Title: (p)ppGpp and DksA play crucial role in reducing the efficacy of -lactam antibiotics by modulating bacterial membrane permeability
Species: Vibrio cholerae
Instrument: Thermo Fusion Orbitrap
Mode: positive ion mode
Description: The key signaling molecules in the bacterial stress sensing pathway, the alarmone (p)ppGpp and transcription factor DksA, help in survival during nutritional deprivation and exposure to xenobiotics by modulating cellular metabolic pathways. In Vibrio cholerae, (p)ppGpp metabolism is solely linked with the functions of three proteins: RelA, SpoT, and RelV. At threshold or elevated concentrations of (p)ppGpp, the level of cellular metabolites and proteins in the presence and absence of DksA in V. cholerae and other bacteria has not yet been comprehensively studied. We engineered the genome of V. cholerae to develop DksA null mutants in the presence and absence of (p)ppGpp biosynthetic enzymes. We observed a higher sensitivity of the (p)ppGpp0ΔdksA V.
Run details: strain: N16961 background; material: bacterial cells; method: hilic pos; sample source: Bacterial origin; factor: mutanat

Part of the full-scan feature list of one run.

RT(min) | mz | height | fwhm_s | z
3.14 | 175.0017 | 2.9e4 | 11 | -
3.14 | 367.2381 | 2.7e4 | 168 | -
3.14 | 434.3127 | 2.7e4 | 7 | -
3.14 | 276.1079 | 2.7e4 | 9 | -
3.14 | 796.7843 | 2.6e4 | 9 | -
3.14 | 95.0241 | 2.5e4 | 23 | -
3.14 | 794.7870 | 2.5e4 | 11 | -
3.14 | 798.7817 | 2.2e4 | 9 | -
3.14 | 779.8491 | 2.2e4 | 7 | -
3.14 | 214.2530 | 1.9e4 | 7 | -
3.14 | 819.7108 | 1.8e4 | 30 | -
3.14 | 415.1015 | 1.7e4 | 28 | -
3.14 | 800.7788 | 1.7e4 | 9 | -
3.14 | 293.2436 | 1.5e4 | 14 | -
3.14 | 771.8609 | 1.5e4 | 11 | -
3.14 | 821.7081 | 1.3e4 | 35 | -
3.14 | 780.8102 | 1.2e4 | 11 | -
3.14 | 801.7398 | 1.0e4 | 39 | -
3.14 | 799.7424 | 9.3e3 | 28 | -
3.14 | 782.8074 | 9.2e3 | 23 | -
3.14 | 521.6667 | 8.5e3 | 14 | -
3.14 | 223.0519 | 6.9e3 | 16 | -
3.14 | 387.3219 | 6.7e3 | 12 | -
3.14 | 299.8690 | 6.3e3 | 19 | -
3.14 | 578.3172 | 5.6e3 | 46 | -
3.14 | 362.9739 | 5.5e3 | 23 | -
3.14 | 427.3783 | 5.5e3 | 28 | -
3.14 | 399.2509 | 4.9e3 | 34 | -
3.14 | 322.1803 | 4.8e3 | 16 | -
3.17 | 186.2216 | 5.8e4 | 7 | -
3.17 | 344.2123 | 4.1e4 | 7 | -
3.17 | 817.7137 | 1.8e4 | 28 | -
3.17 | 242.1387 | 1.5e4 | 44 | -
3.17 | 824.6662 | 9.5e3 | 28 | -
3.17 | 207.9651 | 9.4e3 | 18 | -
3.17 | 355.8302 | 7.7e3 | 12 | -
3.17 | 429.7631 | 7.6e3 | 9 | -
3.17 | 223.9390 | 7.4e3 | 12 | -
3.17 | 485.3336 | 7.4e3 | 16 | -
3.17 | 813.7191 | 7.1e3 | 21 | -
3.17 | 218.1539 | 5.7e3 | 74 | -
3.17 | 532.7117 | 5.5e3 | 11 | -
3.17 | 251.1390 | 5.0e3 | 32 | -
3.17 | 100.0758 | 4.7e3 | 14 | -
3.20 | 245.0758 | 4.5e4 | 14 | 1
3.20 | 187.9623 | 3.6e4 | 21 | -
3.20 | 192.1747 | 3.2e4 | 7 | -
3.20 | 139.9147 | 2.1e4 | 110 | -
3.20 | 171.9884 | 1.6e4 | 19 | -
3.20 | 213.8471 | 1.5e4 | 48 | -
3.20 | 505.6926 | 9.1e3 | 14 | -
3.20 | 255.2431 | 6.8e3 | 190 | -
3.20 | 342.2640 | 6.5e3 | 14 | -
3.20 | 215.8446 | 6.4e3 | 51 | -
3.20 | 281.8977 | 5.8e3 | 9 | -
3.20 | 262.1802 | 5.6e3 | 11 | -
3.20 | 655.5550 | 5.4e3 | 11 | -
3.20 | 433.7574 | 5.0e3 | 11 | -
3.20 | 519.6695 | 4.9e3 | 11 | -
3.23 | 170.1037 | 2.8e4 | 25 | -
3.23 | 297.8716 | 9.7e3 | 21 | -
3.23 | 523.6639 | 9.5e3 | 14 | -
3.23 | 104.9924 | 7.3e3 | 18 | -
3.23 | 819.3627 | 5.5e3 | 35 | -
3.23 | 220.9016 | 5.4e3 | 57 | -
3.23 | 526.5406 | 5.3e3 | 30 | -
3.23 | 493.6036 | 4.9e3 | 9 | -
3.23 | 479.6270 | 4.6e3 | 11 | -
3.26 | 246.7839 | 2.5e4 | 37 | -
3.26 | 155.1543 | 2.2e4 | 7 | -
3.26 | 418.0872 | 2.0e4 | 9 | -
3.26 | 287.7798 | 1.8e4 | 97 | -
3.26 | 385.3426 | 1.7e4 | 11 | -
3.26 | 507.6898 | 7.9e3 | 11 | -
3.26 | 482.5586 | 6.3e3 | 44 | -
3.26 | 569.5332 | 5.5e3 | 7 | -
3.26 | 81.0448 | 4.6e3 | 16 | -
3.26 | 349.7331 | 4.6e3 | 21 | -
3.29 | 402.1132 | 8.4e3 | 9 | -
3.29 | 803.7369 | 7.9e3 | 27 | -
3.29 | 868.5224 | 7.0e3 | 23 | -
3.29 | 558.4883 | 6.6e3 | 21 | -
3.29 | 513.5722 | 5.9e3 | 19 | -
3.29 | 992.1015 | 5.6e3 | 12 | -
3.32 | 815.7162 | 1.5e4 | 28 | -
3.32 | 843.5984 | 1.2e4 | 28 | -
3.32 | 259.1037 | 1.1e4 | 28 | -
3.32 | 822.6690 | 1.1e4 | 32 | -
3.32 | 863.5666 | 8.3e3 | 27 | -
3.32 | 883.4602 | 7.4e3 | 39 | -
3.32 | 256.2635 | 7.2e3 | 207 | -
3.32 | 857.5750 | 7.1e3 | 34 | -
3.32 | 456.6023 | 7.1e3 | 27 | -
3.32 | 528.5376 | 6.3e3 | 21 | -
3.32 | 280.1625 | 5.9e3 | 126 | -
3.32 | 823.7056 | 5.1e3 | 23 | -
3.32 | 602.7740 | 4.9e3 | 19 | -
3.32 | 419.6710 | 4.8e3 | 23 | -
3.32 | 890.4128 | 4.5e3 | 16 | -
3.35 | 220.1178 | 6.0e4 | 9 | -
